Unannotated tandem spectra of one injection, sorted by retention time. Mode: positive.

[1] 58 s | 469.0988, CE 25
MINOR: 126.022
MAJOR: 175.002,469.099

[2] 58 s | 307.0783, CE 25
MAJOR: 175.002

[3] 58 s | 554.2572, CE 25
MODERATE: 163.978,411.231,500.225
MAJOR: 429.242,518.236,536.246,554.256

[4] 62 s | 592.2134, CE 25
MINOR: 104.108,148.046,201.935,296.068,472.293
MAJOR: 592.211

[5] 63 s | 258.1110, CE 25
MINOR: 125.000
MODERATE: 184.074
MAJOR: 104.108,258.111

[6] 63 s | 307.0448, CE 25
MINOR: 292.806
MAJOR: 175.002,307.044

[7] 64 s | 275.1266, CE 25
MINOR: 207.015,257.189
MODERATE: 158.041,229.084
MAJOR: 122.925,275.126

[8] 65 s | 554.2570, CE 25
MINOR: 104.108,297.070
MODERATE: 163.979,296.066,411.230
MAJOR: 429.242,500.225,518.236,536.247,554.256

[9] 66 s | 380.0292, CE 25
MINOR: 86.098,222.990
MODERATE: 260.055,321.013
MAJOR: 104.108,236.992,296.067

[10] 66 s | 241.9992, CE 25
MINOR: 84.912,86.097,120.968,224.170
MAJOR: 241.998

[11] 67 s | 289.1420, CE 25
MINOR: 85.029,87.978,176.125,203.103,271.169
MODERATE: 227.107
MAJOR: 289.141

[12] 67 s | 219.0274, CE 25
MAJOR: 81.071,83.086,85.029,86.097,93.071,102.092,120.066,121.102,130.051,132.852,135.118,151.169,157.055,161.133,201.128,201.165,203.145,219.028

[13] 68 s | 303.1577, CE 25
MODERATE: 150.977,287.001
MAJOR: 166.951,303.153

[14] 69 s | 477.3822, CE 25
MAJOR: 102.129

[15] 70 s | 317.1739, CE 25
MAJOR: 173.040,200.069

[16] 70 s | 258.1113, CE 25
MINOR: 125.001
MODERATE: 184.074
MAJOR: 104.108,258.111

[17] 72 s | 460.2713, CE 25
MODERATE: 135.081,281.139,415.213
MAJOR: 119.086

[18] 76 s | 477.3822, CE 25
MAJOR: 102.129

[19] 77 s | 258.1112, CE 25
MINOR: 125.001
MODERATE: 184.074
MAJOR: 104.108,258.111

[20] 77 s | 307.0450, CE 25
MODERATE: 222.988
MAJOR: 175.003,307.045

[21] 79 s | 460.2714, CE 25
MINOR: 147.066
MODERATE: 135.081,281.140,415.212
MAJOR: 119.086

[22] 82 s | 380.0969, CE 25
MINOR: 102.128,116.985,144.882,165.967,195.123,230.094
MODERATE: 104.108,149.993,222.988,230.071,236.993,260.055,296.066
MAJOR: 380.097

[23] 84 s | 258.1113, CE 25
MODERATE: 125.001,184.074
MAJOR: 104.108,258.111

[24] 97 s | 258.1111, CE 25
MINOR: 125.000
MODERATE: 184.074
MAJOR: 104.108,258.112

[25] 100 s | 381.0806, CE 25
MODERATE: 134.020,198.025,341.879
MAJOR: 227.752,381.082

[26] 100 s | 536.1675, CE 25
MINOR: 91.058,223.065
MODERATE: 149.046,167.056,239.096,281.052,344.979,359.030,415.038,503.109
MAJOR: 299.063

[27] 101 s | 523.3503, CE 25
MINOR: 86.097
MODERATE: 104.108,162.956,187.083,523.352
MAJOR: 184.074,185.078,186.079

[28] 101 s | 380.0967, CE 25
MAJOR: 90.903,102.129,133.016,148.981,244.166,380.097

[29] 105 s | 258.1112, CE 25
MINOR: 125.001
MODERATE: 184.074
MAJOR: 104.108,258.112

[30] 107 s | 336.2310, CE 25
MODERATE: 110.921,144.875,200.037,272.039
MAJOR: 336.230

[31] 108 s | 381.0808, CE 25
MODERATE: 84.559,91.065,129.429,234.495,267.360,301.530
MAJOR: 228.366,381.082

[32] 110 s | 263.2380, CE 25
MINOR: 189.166
MODERATE: 79.055,81.071,83.086,93.071,97.065,105.071,107.086,109.102,110.922,119.087,121.102,123.117,133.102,135.118,137.133,147.118,149.133,161.133,163.149,164.920,165.165,175.149,203.180,217.196,230.737,245.197
MAJOR: 95.087,245.227,263.237

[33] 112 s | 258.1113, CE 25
MINOR: 125.000
MODERATE: 184.074
MAJOR: 104.108,258.112

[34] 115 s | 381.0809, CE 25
MODERATE: 88.667,98.259,102.492,281.035,301.536
MAJOR: 381.080

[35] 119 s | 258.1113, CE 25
MINOR: 125.001
MODERATE: 184.074
MAJOR: 104.108,258.112

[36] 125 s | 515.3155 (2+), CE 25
MINOR: 301.555
MODERATE: 86.097,226.812,313.274,478.330,485.778,926.527
MAJOR: 104.108,515.316

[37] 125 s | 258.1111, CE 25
MINOR: 125.001
MODERATE: 184.074
MAJOR: 104.108,258.112

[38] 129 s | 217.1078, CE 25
MINOR: 79.055,81.071,83.050,95.086,97.102,98.097,110.925,119.086,133.101,159.118,189.128
MODERATE: 83.086,89.060,97.065,101.061,125.060,129.055,147.117,161.081,199.096
MAJOR: 111.045,143.071,155.071,173.082,217.107

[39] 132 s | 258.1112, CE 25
MINOR: 125.001
MODERATE: 184.074
MAJOR: 104.108,258.112

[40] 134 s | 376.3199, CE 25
MINOR: 82.029,110.915,123.946,134.020,308.006
MAJOR: 376.320

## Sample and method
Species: Mus musculus
Instrument: Thermo Q Exactive Plus Orbitrap
Material: liver
Time: 16 weeks
Method: positive mode, reversed phase C18
Treatment: normal diet
Genotype: wild type
This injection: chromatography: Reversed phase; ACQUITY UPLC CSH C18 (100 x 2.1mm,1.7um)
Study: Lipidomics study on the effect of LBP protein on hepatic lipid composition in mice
